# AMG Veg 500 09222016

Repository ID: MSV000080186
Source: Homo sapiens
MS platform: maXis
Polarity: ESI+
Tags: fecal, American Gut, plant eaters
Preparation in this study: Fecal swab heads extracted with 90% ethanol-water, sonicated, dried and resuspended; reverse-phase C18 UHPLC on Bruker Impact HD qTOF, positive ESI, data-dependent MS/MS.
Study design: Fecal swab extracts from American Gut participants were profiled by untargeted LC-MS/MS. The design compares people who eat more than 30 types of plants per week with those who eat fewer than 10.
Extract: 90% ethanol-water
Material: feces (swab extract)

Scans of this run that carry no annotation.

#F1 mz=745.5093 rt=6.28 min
{"msms": {"89.0596": 2, "133.0849": 1, "171.1389": 2, "172.1409": 1, "177.1128": 1, "227.1989": 1, "228.2105": 1, "311.2951": 16, "312.2966": 6, "545.3234": 1, "601.4052": 1, "681.5338": 1, "682.5125": 1, "741.5497": 1, "742.5626": 1, "745.5084": 100}}

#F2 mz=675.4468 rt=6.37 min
{"msms": {"95.0844": 1, "171.1373": 96, "172.1405": 5, "199.1681": 1, "215.1647": 1, "227.1997": 100, "228.2039": 8, "283.2623": 1, "303.2172": 1, "673.4518": 43, "675.4468": 19}}

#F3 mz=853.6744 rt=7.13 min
{"msms": {"95.0834": 1, "227.2000": 4, "255.2259": 1, "283.2621": 4, "284.2639": 2, "311.2943": 2, "312.2972": 2, "597.4365": 1, "598.4351": 1, "807.9882": 1, "809.0078": 1, "848.6036": 1, "849.6088": 21, "849.7230": 1, "850.6074": 6, "850.7238": 1, "851.6100": 2, "853.6738": 100}}

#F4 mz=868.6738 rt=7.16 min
{"msms": {"171.1377": 13, "199.1682": 3, "227.2001": 37, "255.2305": 4, "283.2605": 4, "433.2361": 3, "447.2157": 3, "459.2196": 7, "460.2223": 5, "461.2363": 4, "505.2210": 5, "533.2555": 20, "534.2592": 6, "592.2693": 6, "593.2761": 19, "594.2794": 4, "865.5726": 5, "868.6734": 100}}

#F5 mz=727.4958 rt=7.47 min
{"msms": {"81.0311": 1, "117.0909": 1, "227.2011": 2, "309.2824": 1, "310.2864": 1, "311.2925": 1, "319.1403": 1, "427.4323": 1, "457.2780": 1, "501.3034": 7, "502.3040": 2, "503.3093": 1, "547.4835": 1, "723.5377": 1, "724.4779": 1, "724.5402": 3, "725.5477": 1, "727.4969": 100}}

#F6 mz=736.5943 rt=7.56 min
{"msms": {"135.1005": 1, "143.1075": 3, "156.1015": 1, "199.1685": 3, "227.1991": 32, "228.2026": 5, "255.2339": 1, "258.8025": 1, "311.2901": 4, "359.2772": 1, "367.3591": 1, "368.3626": 1, "629.1357": 1, "691.5341": 1, "733.4786": 1, "733.5179": 1, "734.4903": 2, "736.5945": 100}}

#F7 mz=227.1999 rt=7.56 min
{"msms": {"123.1157": 15, "180.0957": 7, "183.1792": 4, "227.2024": 100}}

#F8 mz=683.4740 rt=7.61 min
{"msms": {"123.1215": 2, "205.1989": 3, "227.2028": 12, "255.2310": 4, "275.1075": 7, "304.1422": 2, "311.2994": 6, "319.7126": 3, "392.2604": 3, "409.2654": 3, "457.2750": 23, "458.2784": 5, "522.4026": 4, "527.3788": 3, "680.5203": 5, "681.4896": 3, "681.5356": 3, "683.4670": 100}}

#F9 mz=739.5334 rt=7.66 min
{"msms": {"171.1377": 2, "227.2011": 1, "309.2750": 1, "310.2841": 1, "311.2822": 1, "457.2861": 1, "735.5762": 1, "736.5839": 1, "737.3214": 1, "739.5345": 100}}

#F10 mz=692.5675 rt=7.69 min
{"msms": {"133.1012": 1, "143.1046": 2, "171.1392": 3, "173.1351": 2, "176.9766": 1, "199.1671": 2, "227.1993": 36, "228.2043": 6, "255.2272": 2, "267.1473": 1, "311.2927": 4, "414.3056": 2, "552.5342": 5, "553.5378": 2, "689.3914": 1, "689.4659": 2, "690.5281": 1, "692.5658": 100}}

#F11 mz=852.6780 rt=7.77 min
{"msms": {"95.0867": 1, "98.9851": 1, "171.1375": 17, "172.1419": 3, "175.1290": 1, "199.1700": 1, "227.1995": 19, "228.2056": 3, "255.2314": 24, "256.2341": 5, "275.1633": 1, "283.2652": 2, "311.2957": 14, "312.2949": 3, "808.0016": 2, "848.5685": 3, "849.7198": 1, "852.6772": 100}}

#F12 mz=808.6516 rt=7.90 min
{"msms": {"109.0986": 1, "171.1402": 3, "199.1716": 1, "227.2004": 26, "228.2038": 2, "255.2310": 19, "256.2343": 4, "283.2594": 1, "288.1569": 1, "311.2919": 4, "312.2919": 2, "334.1660": 1, "352.1735": 2, "356.1707": 1, "764.5814": 1, "804.5474": 1, "805.5591": 1, "808.6523": 100}}

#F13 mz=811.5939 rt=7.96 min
{"msms": {"199.1693": 4, "200.1724": 1, "227.1973": 1, "255.2308": 1, "283.2666": 1, "309.2749": 2, "310.2796": 2, "311.2975": 1, "334.1619": 2, "352.1686": 1, "639.4524": 1, "807.6359": 2, "808.5382": 1, "808.6496": 7, "809.6477": 34, "811.5897": 100}}

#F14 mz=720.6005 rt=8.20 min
{"msms": {"81.0676": 1, "167.0879": 1, "171.1420": 2, "201.0878": 1, "227.2007": 15, "228.2025": 2, "255.2317": 19, "256.2372": 3, "279.2257": 1, "283.2594": 1, "306.1344": 2, "308.1585": 1, "309.3083": 1, "311.2951": 4, "483.4634": 1, "717.4747": 1, "718.4923": 1, "720.5997": 100}}

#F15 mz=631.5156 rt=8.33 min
{"msms": {"85.1018": 1, "109.1000": 2, "199.1659": 1, "227.2004": 100, "228.2027": 13, "255.2311": 93, "256.2358": 15, "283.2624": 4, "629.4175": 1}}

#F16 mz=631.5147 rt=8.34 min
{"msms": {"199.1670": 2, "227.1999": 98, "228.2036": 15, "229.2078": 1, "255.2311": 100, "256.2347": 17, "257.2366": 2, "283.2596": 4}}

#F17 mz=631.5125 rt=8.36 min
{"msms": {"85.1007": 1, "199.1681": 3, "227.1996": 94, "228.2040": 13, "229.2065": 1, "255.2311": 100, "256.2350": 15, "257.2386": 2, "283.2614": 2}}

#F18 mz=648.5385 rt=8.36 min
{"msms": {"199.1682": 2, "227.1996": 92, "228.2033": 11, "229.2069": 2, "255.2311": 100, "256.2343": 17, "257.2381": 1, "283.2621": 3, "284.2800": 1, "425.2876": 4, "453.3160": 3, "644.9503": 2, "645.4528": 1, "648.5399": 13}}

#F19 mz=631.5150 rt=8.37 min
{"msms": {"95.0851": 1, "199.1692": 6, "227.2001": 100, "228.2037": 12, "255.2311": 99, "256.2355": 15, "257.2364": 1, "283.2610": 6, "284.2682": 1}}

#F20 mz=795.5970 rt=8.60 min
{"msms": {"227.1992": 2, "228.2019": 2, "309.2831": 1, "310.2874": 1, "513.3398": 1, "595.4178": 1, "791.6525": 1, "792.5662": 1, "792.6524": 1, "793.4835": 1, "793.6567": 8, "795.5964": 100}}

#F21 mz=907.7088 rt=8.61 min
{"msms": {"89.0604": 1, "227.2000": 47, "228.2023": 6, "255.2313": 100, "256.2341": 16, "257.2362": 2, "283.2624": 99, "284.2653": 19, "285.2703": 2, "311.2937": 43, "312.2968": 8, "313.3042": 2, "327.2876": 1, "387.3087": 1, "415.3446": 1}}

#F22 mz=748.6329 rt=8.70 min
{"msms": {"178.0809": 1, "227.2004": 41, "228.2039": 7, "229.2036": 1, "242.7693": 1, "255.2317": 10, "256.2338": 3, "283.2634": 9, "284.2645": 2, "309.2785": 31, "310.2796": 5, "311.2837": 1, "469.3141": 2, "551.3934": 2, "729.6049": 1, "745.5121": 1, "746.6215": 8, "748.6309": 100}}

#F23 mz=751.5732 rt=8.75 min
{"msms": {"81.0711": 1, "228.2087": 1, "283.2622": 1, "312.2896": 1, "469.3102": 1, "541.3410": 1, "551.3925": 1, "747.5238": 1, "748.5273": 2, "748.6448": 1, "749.5587": 1, "749.6317": 1, "751.5711": 100}}

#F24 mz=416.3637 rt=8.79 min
{"msms": {"95.0870": 2, "123.0794": 7, "124.0841": 2, "135.0804": 3, "137.0593": 2, "149.0925": 3, "150.0658": 10, "151.0750": 81, "152.0800": 7, "163.0748": 3, "177.0905": 12, "191.1058": 12, "192.1050": 2, "205.1207": 5, "219.1394": 2, "397.3491": 2, "414.3722": 2, "416.3646": 100}}

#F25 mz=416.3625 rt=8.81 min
{"msms": {"107.0476": 3, "121.0645": 3, "122.0712": 3, "123.0795": 11, "135.0815": 3, "150.0670": 8, "151.0750": 100, "152.0797": 7, "163.0740": 2, "165.0900": 3, "173.0985": 2, "176.0782": 3, "177.0906": 10, "191.1047": 23, "192.1058": 3, "205.1217": 9, "219.1359": 2, "416.3634": 88}}

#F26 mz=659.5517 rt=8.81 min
{"msms": {"85.1001": 4, "95.0857": 5, "109.1007": 4, "121.0997": 6, "135.1153": 9, "191.1824": 5, "227.1998": 91, "228.2059": 15, "249.1807": 4, "255.2309": 87, "256.2346": 17, "264.2708": 3, "283.2612": 100, "284.2661": 18, "299.2578": 8, "311.2927": 14, "359.2924": 14, "360.2884": 3}}

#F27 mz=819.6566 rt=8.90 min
{"msms": {"89.0590": 1, "227.2000": 100, "228.2041": 12, "229.2065": 1, "255.2307": 56, "256.2348": 9, "283.2625": 61, "284.2655": 13, "285.2712": 2, "311.2939": 95, "312.2969": 18, "313.3029": 2, "359.2786": 2, "443.3806": 1}}

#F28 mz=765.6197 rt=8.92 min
{"msms": {"284.2664": 1, "311.2991": 1, "312.3019": 1, "509.3865": 1, "763.5161": 1, "765.6209": 100}}

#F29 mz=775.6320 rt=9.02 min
{"msms": {"85.1030": 2, "227.2004": 61, "228.2027": 6, "255.2312": 100, "256.2348": 17, "257.2402": 2, "271.2232": 1, "283.2626": 99, "284.2666": 17, "285.2707": 2, "311.2949": 56, "312.2978": 10, "327.2907": 1, "387.3137": 2}}

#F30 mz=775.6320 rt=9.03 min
{"msms": {"95.0854": 1, "117.0884": 1, "227.2001": 94, "228.2039": 12, "229.2067": 2, "255.2319": 98, "256.2350": 14, "257.2363": 1, "283.2628": 100, "284.2668": 18, "285.2676": 2, "311.2948": 82, "312.2967": 13, "313.3065": 2, "355.3219": 2, "359.2806": 1}}

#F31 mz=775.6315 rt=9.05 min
{"msms": {"83.0849": 2, "95.0870": 1, "227.1999": 100, "228.2016": 15, "255.2310": 53, "256.2343": 10, "271.2197": 1, "283.2625": 54, "284.2661": 9, "311.2937": 92, "312.2970": 17, "313.3069": 3, "773.5667": 2}}

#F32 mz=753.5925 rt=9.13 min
{"msms": {"255.2328": 1, "750.6238": 1, "751.4900": 1, "753.5868": 100}}

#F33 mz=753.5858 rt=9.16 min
{"msms": {"255.2318": 1, "750.6364": 1, "753.5864": 100}}

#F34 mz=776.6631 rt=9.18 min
{"msms": {"83.0834": 3, "227.1984": 7, "228.1991": 2, "255.2323": 32, "256.2287": 4, "283.2616": 10, "309.2779": 20, "310.2809": 4, "311.3010": 7, "337.2757": 2, "454.8115": 2, "639.5142": 2, "640.5044": 2, "739.1673": 2, "773.5344": 2, "774.5633": 3, "774.6486": 10, "776.6617": 100}}

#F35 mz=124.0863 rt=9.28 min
{"msms": {"84.0567": 11, "124.0865": 100}}

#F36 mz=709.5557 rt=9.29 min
{"msms": {"251.0491": 1, "327.0774": 5, "328.0798": 1, "383.1407": 4, "439.2038": 5, "440.2055": 2, "453.3186": 1, "495.2667": 12, "496.2672": 4, "551.3267": 4, "552.3303": 1, "607.3912": 4, "608.3880": 1, "663.4531": 19, "664.4585": 7, "665.4677": 1, "707.4601": 1, "709.5579": 100}}

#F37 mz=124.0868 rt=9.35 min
{"msms": {"83.0612": 13, "84.6866": 9, "124.0880": 100}}

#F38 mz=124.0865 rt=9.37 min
{"msms": {"81.7224": 12, "82.6210": 5, "83.0570": 13, "107.0610": 9, "124.0875": 100}}

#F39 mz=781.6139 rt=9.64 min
{"msms": {"283.2620": 1, "284.2686": 1, "779.5238": 1, "781.6135": 100}}

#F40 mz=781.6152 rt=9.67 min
{"msms": {"283.2648": 2, "284.2649": 1, "312.3006": 1, "781.6143": 100}}

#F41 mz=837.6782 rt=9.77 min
{"msms": {"269.2503": 1, "311.2968": 1, "312.3016": 1, "553.4052": 1, "837.6773": 100}}

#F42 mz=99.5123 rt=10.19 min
{"msms": {"88.0051": 24, "88.9987": 2, "92.9450": 4, "96.9861": 5, "97.0099": 100, "97.0924": 4, "97.1349": 5, "98.0097": 7}}

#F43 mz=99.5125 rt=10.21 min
{"msms": {"75.9490": 6, "77.9989": 7, "83.9985": 12, "88.0062": 42, "89.9496": 9, "96.0087": 36, "96.9652": 9, "97.0106": 100, "98.0062": 31}}

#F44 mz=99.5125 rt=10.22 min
{"msms": {"74.9341": 9, "87.0041": 45, "88.0031": 10, "89.0001": 11, "89.9520": 10, "92.9467": 7, "96.0082": 10, "97.0102": 100, "98.0070": 20}}

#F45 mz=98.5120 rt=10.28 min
{"msms": {"86.0026": 15, "87.0041": 46, "90.9460": 23, "95.0084": 5, "96.0089": 100, "97.0090": 15}}

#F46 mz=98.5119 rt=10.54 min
{"msms": {"87.0039": 100, "88.9493": 9, "90.9465": 6, "95.0135": 8, "95.9935": 12, "96.0095": 50}}

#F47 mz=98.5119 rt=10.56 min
{"msms": {"77.9996": 17, "86.0070": 31, "87.0026": 68, "90.9450": 21, "96.0087": 100}}

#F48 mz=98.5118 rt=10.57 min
{"msms": {"86.0077": 9, "87.0045": 100, "88.9515": 9, "90.9504": 9, "95.0117": 8, "96.0091": 86}}

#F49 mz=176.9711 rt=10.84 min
{"msms": {"97.9409": 15, "114.9686": 67, "115.9767": 13, "116.9335": 16, "125.0022": 24, "128.9537": 67, "131.0351": 21, "135.9449": 21, "146.9629": 65, "149.0188": 14, "152.9959": 21, "153.9478": 21, "157.9974": 31, "158.9626": 38, "164.9718": 23, "168.9364": 11, "168.9796": 9, "176.9726": 100}}

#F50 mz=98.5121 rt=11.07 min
{"msms": {"87.0048": 100, "88.9662": 9, "90.9388": 14, "96.0083": 83}}

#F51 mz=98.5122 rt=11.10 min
{"msms": {"87.0046": 74, "90.9446": 17, "96.0086": 100}}

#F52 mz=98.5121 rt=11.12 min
{"msms": {"77.0016": 19, "86.0071": 10, "87.0044": 100, "90.9460": 10, "96.0101": 86}}

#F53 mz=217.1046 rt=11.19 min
{"msms": {"107.9535": 5, "122.9752": 10, "133.9240": 6, "136.9907": 4, "143.0052": 8, "150.9864": 9, "156.9674": 8, "159.9686": 4, "171.9304": 7, "192.9565": 8, "194.9417": 8, "195.9888": 10, "217.1068": 100}}

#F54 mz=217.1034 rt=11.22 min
{"msms": {"133.9279": 5, "174.9542": 22, "192.9631": 7, "204.9427": 18, "208.9388": 15, "217.1029": 100}}

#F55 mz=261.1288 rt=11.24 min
{"msms": {"119.0631": 7, "135.0919": 10, "170.9310": 8, "204.9460": 4, "215.9368": 8, "234.9085": 12, "236.9045": 9, "237.9357": 11, "238.9149": 9, "248.8955": 11, "254.8714": 7, "261.1325": 100}}

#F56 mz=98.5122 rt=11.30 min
{"msms": {"87.0058": 100, "92.9590": 5, "96.0110": 21, "98.5124": 41}}

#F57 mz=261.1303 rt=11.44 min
{"msms": {"171.0551": 13, "231.8967": 14, "236.8722": 10, "249.9140": 14, "253.9506": 11, "259.1288": 8, "261.1288": 100}}

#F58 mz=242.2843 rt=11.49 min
{"msms": {"132.9552": 9, "156.0996": 12, "158.0679": 7, "162.9029": 8, "165.1626": 7, "168.0591": 10, "242.2859": 100}}

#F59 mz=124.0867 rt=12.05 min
{"msms": {"123.0918": 14, "123.9655": 5, "124.0854": 100}}

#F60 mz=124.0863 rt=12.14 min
{"msms": {"83.0605": 13, "124.0861": 100}}

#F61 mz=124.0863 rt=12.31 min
{"msms": {"82.0637": 11, "124.0861": 100}}

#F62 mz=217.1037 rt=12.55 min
{"msms": {"80.9518": 11, "92.9036": 9, "170.9528": 7, "200.0709": 6, "217.1039": 100}}

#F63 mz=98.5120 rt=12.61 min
{"msms": {"77.0011": 12, "77.9983": 14, "87.0024": 64, "89.0283": 4, "96.0079": 100, "97.0073": 15}}

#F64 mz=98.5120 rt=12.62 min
{"msms": {"86.0058": 12, "87.0035": 45, "88.0021": 7, "95.0114": 2, "96.0087": 100, "97.0089": 18}}

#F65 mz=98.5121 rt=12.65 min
{"msms": {"86.0110": 24, "87.0043": 84, "88.0022": 13, "88.9539": 16, "90.9484": 11, "95.0086": 14, "96.0092": 100, "96.0718": 4, "97.0102": 13}}

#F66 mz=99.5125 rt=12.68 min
{"msms": {"78.0009": 7, "87.0042": 96, "87.0267": 10, "88.0039": 19, "89.0003": 5, "90.9467": 7, "96.0092": 100, "97.0104": 76, "97.1136": 3}}

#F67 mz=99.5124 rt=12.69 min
{"msms": {"74.9374": 15, "87.0059": 80, "88.0060": 14, "89.0017": 18, "89.9622": 11, "96.0096": 88, "96.0410": 16, "97.0090": 100, "98.0068": 31}}

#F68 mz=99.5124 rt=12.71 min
{"msms": {"74.9371": 10, "87.0036": 80, "88.0053": 75, "91.0474": 4, "95.9448": 4, "96.0080": 99, "96.0637": 9, "97.0100": 100, "97.0581": 3}}

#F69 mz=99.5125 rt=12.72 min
{"msms": {"78.0017": 6, "79.0151": 5, "87.0025": 14, "88.0034": 27, "90.9492": 7, "92.9440": 5, "93.0014": 7, "96.0093": 33, "96.1174": 6, "97.0104": 100, "98.0099": 20}}

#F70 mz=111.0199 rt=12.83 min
{"msms": {"77.9994": 10, "79.0165": 6, "86.0064": 6, "87.0044": 100, "87.0709": 10, "88.0057": 18, "88.0255": 8, "96.0085": 90, "97.0105": 52, "97.1269": 10, "98.0073": 15, "99.0140": 15, "105.0148": 25, "106.0137": 66, "107.0115": 23, "108.8518": 4, "109.0191": 19}}
